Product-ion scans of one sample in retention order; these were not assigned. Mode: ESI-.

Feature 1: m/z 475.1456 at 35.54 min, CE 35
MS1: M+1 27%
457.2669 = 5%
433.2155 = 4%
431.2195 = 13%
349.2382 = 7%
331.1843 = 7%
166.9500 = 100%

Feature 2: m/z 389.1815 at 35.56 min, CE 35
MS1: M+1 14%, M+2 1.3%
371.2372 = 17%
227.1154 = 5%
209.0870 = 100%
191.1185 = 10%
164.0832 = 4%
147.1217 = 5%

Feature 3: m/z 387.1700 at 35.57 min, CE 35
369.3163 = 23%
341.1492 = 5%
209.0676 = 6%
207.1267 = 44%
163.0438 = 100%

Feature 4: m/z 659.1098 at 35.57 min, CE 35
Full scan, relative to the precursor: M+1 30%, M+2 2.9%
640.8880 = 71%
635.2945 = 4%
622.9356 = 48%
599.0151 = 16%
580.8882 = 20%
562.9652 = 47%
463.2368 = 5%
461.0457 = 17%
443.0808 = 11%
431.0408 = 62%
424.9827 = 10%
412.9159 = 39%
371.0238 = 100%
327.2593 = 5%
265.1018 = 5%
232.9981 = 43%

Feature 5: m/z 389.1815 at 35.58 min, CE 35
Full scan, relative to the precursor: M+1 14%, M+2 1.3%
372.3684 = 11%
371.2449 = 19%
227.1354 = 5%
210.0742 = 23%
209.1067 = 100%
191.1202 = 7%
147.0026 = 7%

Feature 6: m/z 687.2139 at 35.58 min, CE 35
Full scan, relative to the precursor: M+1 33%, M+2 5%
639.3214 = 4%
525.0723 = 19%
491.2757 = 100%
464.9052 = 10%
363.1423 = 24%
345.3204 = 4%

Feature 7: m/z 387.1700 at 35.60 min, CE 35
369.2845 = 22%
207.1217 = 25%
163.1326 = 100%

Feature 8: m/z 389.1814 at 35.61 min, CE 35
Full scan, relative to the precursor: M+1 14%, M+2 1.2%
372.2782 = 6%
371.2186 = 16%
210.0754 = 17%
209.0921 = 100%
191.0944 = 6%

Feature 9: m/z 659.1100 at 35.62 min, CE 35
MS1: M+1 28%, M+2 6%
640.9210 = 78%
622.9622 = 72%
598.9370 = 26%
580.8904 = 18%
572.9114 = 5%
562.9017 = 25%
525.9366 = 6%
463.3245 = 5%
461.0818 = 20%
443.1263 = 16%
431.0424 = 100%
424.9874 = 22%
412.8177 = 33%
371.0127 = 79%
369.0074 = 7%
327.1671 = 17%
265.1515 = 8%
233.0187 = 46%
196.9908 = 7%

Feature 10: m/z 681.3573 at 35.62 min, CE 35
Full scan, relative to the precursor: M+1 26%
566.3915 = 74%
469.4166 = 100%
451.3973 = 7%
439.3968 = 40%

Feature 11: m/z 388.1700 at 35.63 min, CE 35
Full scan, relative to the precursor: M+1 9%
370.1631 = 6%
369.1764 = 21%
209.1331 = 4%
207.1052 = 12%
164.1114 = 15%
163.0569 = 100%

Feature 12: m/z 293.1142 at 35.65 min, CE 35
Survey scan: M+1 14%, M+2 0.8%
275.1031 = 95%
257.1682 = 9%
128.0273 = 100%

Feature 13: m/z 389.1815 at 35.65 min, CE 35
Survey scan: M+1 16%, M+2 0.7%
372.2634 = 8%
371.3036 = 22%
227.1210 = 6%
210.0823 = 24%
209.0750 = 100%
191.1294 = 7%
147.1061 = 5%

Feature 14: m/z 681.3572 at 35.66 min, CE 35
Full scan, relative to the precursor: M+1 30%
566.3044 = 70%
536.2550 = 6%
469.3456 = 100%
451.3774 = 9%
439.3552 = 40%
325.3669 = 5%

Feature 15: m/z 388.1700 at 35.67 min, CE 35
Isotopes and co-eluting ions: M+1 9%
370.2636 = 5%
369.2062 = 22%
207.0912 = 9%
164.1180 = 15%
163.0593 = 100%

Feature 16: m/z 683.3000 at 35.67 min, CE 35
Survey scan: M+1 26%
568.4121 = 19%
567.3138 = 93%
566.2070 = 15%
538.4101 = 6%
537.1702 = 10%
471.3681 = 19%
470.3444 = 100%
469.3683 = 40%
441.4720 = 6%
440.3533 = 41%
439.3828 = 12%

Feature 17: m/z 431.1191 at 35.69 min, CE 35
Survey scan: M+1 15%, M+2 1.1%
371.1353 = 18%
369.0653 = 57%
368.4276 = 5%
328.9352 = 100%
305.1203 = 11%
286.9222 = 15%
268.8929 = 15%
242.9358 = 25%
225.0656 = 6%
202.9151 = 41%
190.9905 = 5%
179.0429 = 11%
161.0697 = 6%
124.9241 = 46%

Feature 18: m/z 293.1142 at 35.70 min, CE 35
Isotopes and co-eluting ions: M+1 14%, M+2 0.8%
275.1031 = 88%
257.0178 = 9%
127.9510 = 100%

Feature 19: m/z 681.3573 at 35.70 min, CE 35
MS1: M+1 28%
566.3298 = 71%
536.3410 = 5%
469.3602 = 100%
451.4047 = 7%
439.3708 = 37%
325.3125 = 5%

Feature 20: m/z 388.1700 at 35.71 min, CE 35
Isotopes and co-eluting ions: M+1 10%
370.2994 = 6%
369.1786 = 24%
164.1332 = 14%
163.0232 = 100%

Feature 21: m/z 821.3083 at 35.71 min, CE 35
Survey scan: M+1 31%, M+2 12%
803.7598 = 80%
802.2469 = 67%
799.5180 = 58%
798.9009 = 46%
776.5123 = 30%
774.6157 = 38%
757.6981 = 13%
731.2916 = 46%
730.3634 = 32%
725.4451 = 42%
705.2935 = 39%
701.0314 = 23%
666.4622 = 13%
642.2237 = 78%
627.3328 = 45%
511.4924 = 20%
433.2589 = 28%
431.4124 = 59%
391.3831 = 50%
389.2816 = 100%
387.2907 = 50%
319.9977 = 27%

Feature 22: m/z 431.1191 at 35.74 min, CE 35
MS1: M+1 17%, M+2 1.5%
387.0685 = 5%
371.1139 = 5%
369.2145 = 39%
328.9422 = 100%
305.1794 = 12%
286.9031 = 7%
269.2190 = 6%
243.1148 = 19%
225.1754 = 8%
203.0684 = 37%
191.1322 = 5%
179.0165 = 11%
165.0554 = 4%
161.0148 = 6%
142.8634 = 18%
125.0165 = 39%

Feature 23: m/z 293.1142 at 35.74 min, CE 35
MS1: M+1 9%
275.1014 = 82%
257.1866 = 6%
131.0380 = 6%
128.0152 = 100%

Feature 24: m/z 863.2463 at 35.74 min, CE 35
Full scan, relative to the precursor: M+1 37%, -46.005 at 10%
848.2646 = 22%
847.5697 = 18%
840.6218 = 100%
831.7028 = 11%
831.0838 = 8%
830.2884 = 19%
825.6350 = 10%
818.3818 = 16%
794.6357 = 30%
794.0164 = 15%
732.4621 = 9%
719.4536 = 15%
715.4024 = 13%
690.9904 = 63%
656.5446 = 14%
621.3654 = 21%
471.2690 = 21%
431.1795 = 40%
393.1900 = 7%
355.1552 = 34%
328.8553 = 12%
315.2404 = 8%

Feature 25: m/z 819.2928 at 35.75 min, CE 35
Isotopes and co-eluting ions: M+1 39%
803.6796 = 21%
801.2123 = 7%
800.5517 = 7%
793.0714 = 16%
783.2623 = 9%
775.7203 = 4%
772.7505 = 6%
755.0471 = 6%
754.4435 = 11%
713.3051 = 6%
695.1368 = 5%
657.4431 = 5%
619.2278 = 14%
556.4039 = 13%
546.8835 = 6%
527.5720 = 6%
432.8902 = 14%
431.0037 = 7%
387.2256 = 100%

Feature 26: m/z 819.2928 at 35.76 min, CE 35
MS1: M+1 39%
806.6114 = 37%
805.1976 = 28%
803.1973 = 90%
802.3906 = 21%
798.3459 = 27%
789.9162 = 100%
783.2092 = 19%
777.4555 = 28%
765.6866 = 19%
756.8365 = 20%
755.3174 = 12%
688.5655 = 12%
687.1528 = 34%
683.8994 = 20%
683.0917 = 15%
638.2592 = 15%
629.4586 = 12%
431.0952 = 57%
430.0436 = 13%
389.3696 = 30%
388.1381 = 64%
387.3668 = 49%

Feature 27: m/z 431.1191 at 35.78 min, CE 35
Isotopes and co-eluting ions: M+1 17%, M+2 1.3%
371.0412 = 5%
369.0479 = 47%
328.9868 = 100%
305.3143 = 7%
304.6960 = 4%
286.9567 = 14%
269.1125 = 7%
242.9113 = 19%
225.1234 = 6%
202.9276 = 34%
191.0088 = 5%
179.0454 = 12%
165.0823 = 5%
160.9654 = 10%
142.8755 = 15%
124.9253 = 30%

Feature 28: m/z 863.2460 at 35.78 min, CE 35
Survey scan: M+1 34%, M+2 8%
847.6592 = 40%
845.2661 = 8%
844.4847 = 25%
842.9968 = 55%
841.6819 = 23%
840.6468 = 100%
833.6425 = 13%
832.4254 = 10%
831.3798 = 18%
830.2873 = 18%
818.4578 = 24%
800.0847 = 7%
777.4012 = 10%
717.5700 = 23%
709.5704 = 6%
651.1948 = 9%
541.0486 = 13%
522.3364 = 7%
465.5172 = 6%
430.9762 = 79%
308.0354 = 11%
277.1940 = 8%

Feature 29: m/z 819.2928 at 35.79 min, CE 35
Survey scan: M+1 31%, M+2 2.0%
810.6198 = 8%
800.6821 = 6%
797.4316 = 5%
790.5444 = 10%
775.4479 = 5%
774.5243 = 9%
771.0760 = 5%
690.5269 = 8%
625.1678 = 8%
555.9197 = 18%
433.3405 = 5%
431.2081 = 22%
394.0585 = 7%
387.2896 = 100%
320.0985 = 6%

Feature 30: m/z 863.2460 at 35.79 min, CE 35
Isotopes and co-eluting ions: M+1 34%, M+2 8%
848.5490 = 67%
846.4434 = 26%
845.5203 = 6%
842.7731 = 100%
841.8820 = 17%
831.7200 = 19%
830.1575 = 23%
827.6320 = 20%
823.1192 = 17%
819.6213 = 28%
806.5084 = 7%
803.7351 = 9%
785.3344 = 7%
773.4231 = 18%
766.2740 = 28%
689.3314 = 8%
576.4568 = 7%
543.2100 = 15%
476.0517 = 11%
432.2628 = 22%
431.1964 = 16%
420.4002 = 11%

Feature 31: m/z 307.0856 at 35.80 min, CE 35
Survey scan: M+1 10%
288.9850 = 9%
227.0920 = 100%

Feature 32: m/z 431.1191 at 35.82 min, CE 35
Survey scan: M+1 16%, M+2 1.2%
369.0342 = 38%
328.9539 = 100%
305.1581 = 8%
287.0556 = 6%
269.1327 = 5%
243.0270 = 12%
202.9817 = 28%
179.0265 = 6%
142.9916 = 10%
124.9580 = 23%

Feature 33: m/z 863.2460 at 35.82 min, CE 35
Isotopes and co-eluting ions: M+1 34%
847.5172 = 10%
843.8962 = 8%
841.2308 = 22%
840.4557 = 6%
835.3918 = 22%
831.4857 = 6%
829.9613 = 4%
826.0402 = 6%
821.5416 = 7%
818.4496 = 5%
761.0644 = 10%
737.3788 = 9%
719.3986 = 5%
476.4954 = 5%
431.1107 = 100%

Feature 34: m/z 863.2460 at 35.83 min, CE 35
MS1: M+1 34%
846.9326 = 23%
846.2111 = 52%
845.4926 = 56%
842.8242 = 30%
841.6390 = 59%
840.1542 = 39%
838.0341 = 20%
831.7000 = 31%
818.4169 = 24%
721.5128 = 61%
706.2492 = 20%
691.3588 = 36%
666.4744 = 34%
658.4703 = 19%
651.8522 = 24%
650.0166 = 38%
618.4643 = 28%
587.6058 = 19%
543.5590 = 30%
432.2288 = 42%
431.2391 = 100%
329.2141 = 25%

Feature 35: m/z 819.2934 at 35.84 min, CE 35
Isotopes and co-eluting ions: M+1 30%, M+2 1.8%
797.6019 = 100%
774.3283 = 16%
755.4632 = 40%
750.9407 = 30%
556.7847 = 13%
387.1593 = 18%

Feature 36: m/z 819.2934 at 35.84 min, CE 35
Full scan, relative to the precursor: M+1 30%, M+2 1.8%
803.3629 = 97%
802.4824 = 26%
801.2028 = 31%
798.2372 = 20%
790.6171 = 20%
789.2482 = 40%
777.3860 = 26%
776.7720 = 62%
768.3764 = 36%
735.2268 = 35%
699.0468 = 51%
689.2208 = 42%
623.5621 = 41%
605.0526 = 28%
510.8784 = 26%
509.3326 = 24%
457.2236 = 18%
431.1800 = 100%
389.0298 = 84%
343.0792 = 26%
341.2071 = 22%
286.2804 = 45%

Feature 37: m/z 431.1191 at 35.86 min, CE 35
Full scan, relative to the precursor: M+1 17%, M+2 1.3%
369.0253 = 42%
328.9606 = 100%
305.0987 = 8%
287.0439 = 6%
269.1385 = 12%
268.1017 = 5%
242.9583 = 13%
225.1097 = 4%
202.9874 = 33%
179.0555 = 6%
161.0328 = 7%
142.9346 = 11%
124.9968 = 22%

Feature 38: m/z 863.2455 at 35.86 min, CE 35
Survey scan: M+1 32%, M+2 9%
855.6714 = 10%
849.3766 = 42%
848.7249 = 49%
842.5101 = 19%
841.5844 = 42%
833.3152 = 22%
832.4314 = 17%
831.3777 = 100%
827.4861 = 17%
820.3715 = 20%
819.3314 = 6%
789.8223 = 12%
760.1076 = 23%
758.2583 = 5%
720.4129 = 5%
652.5030 = 12%
574.2264 = 30%
558.9709 = 13%
545.5889 = 7%
458.0810 = 5%
431.0696 = 30%
330.2043 = 9%

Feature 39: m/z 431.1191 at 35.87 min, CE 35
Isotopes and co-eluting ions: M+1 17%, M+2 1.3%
414.9985 = 20%
389.2600 = 24%
371.0527 = 44%
370.0790 = 55%
369.0184 = 19%
330.9059 = 78%
330.0288 = 100%
329.1398 = 30%
317.0581 = 23%
313.0919 = 69%
271.1993 = 75%
270.0931 = 18%
269.0122 = 36%
244.0448 = 18%
243.1225 = 20%
205.0402 = 29%
204.2170 = 18%
202.9795 = 35%
142.8492 = 19%
127.0181 = 20%
125.9592 = 18%
124.9654 = 49%

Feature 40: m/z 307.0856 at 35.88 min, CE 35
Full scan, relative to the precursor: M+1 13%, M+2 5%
289.2320 = 5%
227.1168 = 100%

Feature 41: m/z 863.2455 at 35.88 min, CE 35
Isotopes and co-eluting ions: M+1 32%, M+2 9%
846.8116 = 19%
843.4866 = 26%
842.4883 = 100%
838.6594 = 48%
834.1058 = 21%
833.2546 = 38%
832.3674 = 18%
831.6306 = 13%
821.5015 = 23%
763.4871 = 10%
761.1649 = 21%
735.3011 = 23%
700.8382 = 16%
682.2499 = 21%
679.4634 = 19%
643.1488 = 19%
577.1707 = 12%
478.1497 = 21%
450.3851 = 15%
433.4208 = 30%
432.1547 = 59%
431.1803 = 38%

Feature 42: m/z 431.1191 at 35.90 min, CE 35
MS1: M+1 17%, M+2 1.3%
370.2424 = 8%
369.1097 = 52%
368.4022 = 7%
330.0594 = 11%
329.0076 = 100%
328.3700 = 12%
305.2120 = 12%
287.0994 = 12%
270.0497 = 5%
269.0698 = 19%
268.1661 = 21%
242.8813 = 15%
225.0826 = 5%
202.9889 = 38%
191.0936 = 4%
179.0697 = 7%
161.0629 = 8%
142.8286 = 25%
124.9453 = 32%

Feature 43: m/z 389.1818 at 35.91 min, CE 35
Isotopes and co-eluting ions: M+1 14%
371.2403 = 14%
370.3125 = 9%
209.1501 = 100%
191.0396 = 6%
178.9876 = 8%
165.1466 = 8%
164.1742 = 18%
163.1753 = 18%
161.0298 = 4%
147.1469 = 4%
143.0491 = 12%
118.9757 = 8%
112.9875 = 6%

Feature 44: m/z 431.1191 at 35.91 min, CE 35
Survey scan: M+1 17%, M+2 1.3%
415.2036 = 22%
389.2037 = 20%
371.0966 = 34%
370.1866 = 36%
369.3608 = 12%
343.2712 = 19%
331.1985 = 53%
330.1040 = 100%
329.0326 = 45%
317.2473 = 29%
313.1709 = 72%
271.1999 = 82%
270.3004 = 37%
269.3156 = 28%
245.1487 = 19%
243.1912 = 12%
205.1475 = 17%
203.9901 = 24%
203.0227 = 33%
142.9025 = 18%
126.0142 = 15%
125.0046 = 27%

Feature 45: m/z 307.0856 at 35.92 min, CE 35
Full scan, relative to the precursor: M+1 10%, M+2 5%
289.1587 = 6%
261.0844 = 5%
227.1596 = 100%
96.8824 = 84%

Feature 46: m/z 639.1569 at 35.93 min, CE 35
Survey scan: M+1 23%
592.8549 = 8%
431.1876 = 100%

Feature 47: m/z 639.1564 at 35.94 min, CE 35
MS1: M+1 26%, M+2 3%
593.0436 = 8%
431.1552 = 100%

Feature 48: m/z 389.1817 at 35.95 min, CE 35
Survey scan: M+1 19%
371.2464 = 16%
370.2227 = 14%
227.1288 = 6%
226.0815 = 5%
209.1619 = 100%
191.0154 = 7%
178.9991 = 10%
165.1689 = 8%
164.0289 = 24%
163.0653 = 18%
147.0832 = 4%
143.0733 = 9%
118.9416 = 11%
112.9093 = 7%

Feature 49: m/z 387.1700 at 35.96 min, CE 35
369.1956 = 29%
341.2575 = 7%
225.1006 = 58%
207.0979 = 8%
163.0374 = 100%

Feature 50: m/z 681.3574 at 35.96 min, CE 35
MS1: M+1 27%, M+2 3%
567.2931 = 25%
566.3082 = 84%
536.3327 = 6%
470.3199 = 30%
469.3299 = 100%
451.3616 = 5%
440.4054 = 12%
439.3964 = 34%
325.2968 = 4%

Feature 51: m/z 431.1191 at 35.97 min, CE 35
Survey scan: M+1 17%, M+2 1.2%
415.1709 = 15%
414.4257 = 13%
389.1801 = 16%
388.2532 = 10%
387.1631 = 12%
371.1978 = 16%
370.1150 = 27%
343.1557 = 12%
331.0603 = 22%
329.9590 = 40%
329.0401 = 14%
323.8951 = 11%
317.2636 = 29%
313.1478 = 48%
271.1507 = 100%
270.0795 = 44%
269.0877 = 43%
268.1942 = 26%
204.0199 = 8%
203.0137 = 12%
142.8422 = 15%
125.0124 = 28%

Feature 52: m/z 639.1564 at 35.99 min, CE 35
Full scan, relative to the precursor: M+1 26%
592.8773 = 8%
431.1936 = 100%

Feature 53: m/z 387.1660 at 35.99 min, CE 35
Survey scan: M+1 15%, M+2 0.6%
369.2145 = 29%
341.3174 = 4%
225.1104 = 38%
207.0741 = 9%
163.1049 = 100%

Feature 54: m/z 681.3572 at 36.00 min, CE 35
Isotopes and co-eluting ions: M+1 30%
567.2996 = 25%
566.2969 = 87%
470.3868 = 26%
469.3582 = 100%
451.3705 = 6%
440.4523 = 10%
439.3730 = 33%
325.2844 = 4%

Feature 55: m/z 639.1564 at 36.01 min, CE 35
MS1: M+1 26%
594.0270 = 7%
593.0688 = 6%
432.3233 = 100%
431.2328 = 89%

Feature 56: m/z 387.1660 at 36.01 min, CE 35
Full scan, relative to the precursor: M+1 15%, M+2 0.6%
371.2137 = 22%
370.3688 = 28%
353.2292 = 6%
345.1803 = 5%
227.2037 = 11%
225.0388 = 5%
209.0800 = 100%
191.0422 = 20%
178.9325 = 10%
165.1808 = 5%
164.0921 = 45%
163.0190 = 27%
160.9555 = 5%
148.9531 = 5%
147.0772 = 6%
143.0457 = 7%
118.9485 = 5%
112.9802 = 6%

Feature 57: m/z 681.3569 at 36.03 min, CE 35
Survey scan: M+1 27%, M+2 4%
566.3347 = 67%
536.3362 = 5%
469.3364 = 100%
451.4730 = 6%
439.3634 = 36%
325.3618 = 6%

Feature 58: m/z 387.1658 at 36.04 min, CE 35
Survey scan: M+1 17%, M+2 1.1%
369.2406 = 31%
225.0407 = 20%
207.1537 = 7%
163.0107 = 100%

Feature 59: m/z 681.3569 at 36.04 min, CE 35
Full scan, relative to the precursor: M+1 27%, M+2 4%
567.3886 = 25%
566.3337 = 79%
536.2758 = 5%
470.3322 = 35%
469.3350 = 100%
451.3715 = 5%
440.4268 = 13%
439.3715 = 37%
370.2473 = 4%
325.2968 = 7%

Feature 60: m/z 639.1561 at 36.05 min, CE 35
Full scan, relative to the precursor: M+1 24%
594.0256 = 7%
593.2568 = 4%
432.1826 = 100%
431.1917 = 79%

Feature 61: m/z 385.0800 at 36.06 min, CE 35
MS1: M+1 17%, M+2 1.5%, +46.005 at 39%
367.0206 = 13%
223.1745 = 10%
209.0660 = 6%
191.0196 = 100%

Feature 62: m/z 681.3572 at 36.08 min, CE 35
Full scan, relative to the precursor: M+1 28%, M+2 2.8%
566.3953 = 64%
469.4033 = 100%
451.3442 = 6%
439.3180 = 34%
325.3412 = 5%

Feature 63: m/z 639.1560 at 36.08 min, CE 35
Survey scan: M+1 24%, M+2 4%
593.8903 = 9%
592.8171 = 4%
432.2772 = 100%
431.2228 = 61%

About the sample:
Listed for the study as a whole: food metagenome, blank sample
Instrument: LTQ-FT (Thermo Fisher Scientific)
Sample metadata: organism: food metagenome; food: Tofu
Title: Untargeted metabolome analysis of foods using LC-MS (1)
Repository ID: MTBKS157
